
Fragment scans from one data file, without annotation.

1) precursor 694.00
(349.000, 74) (644.000, 1000)
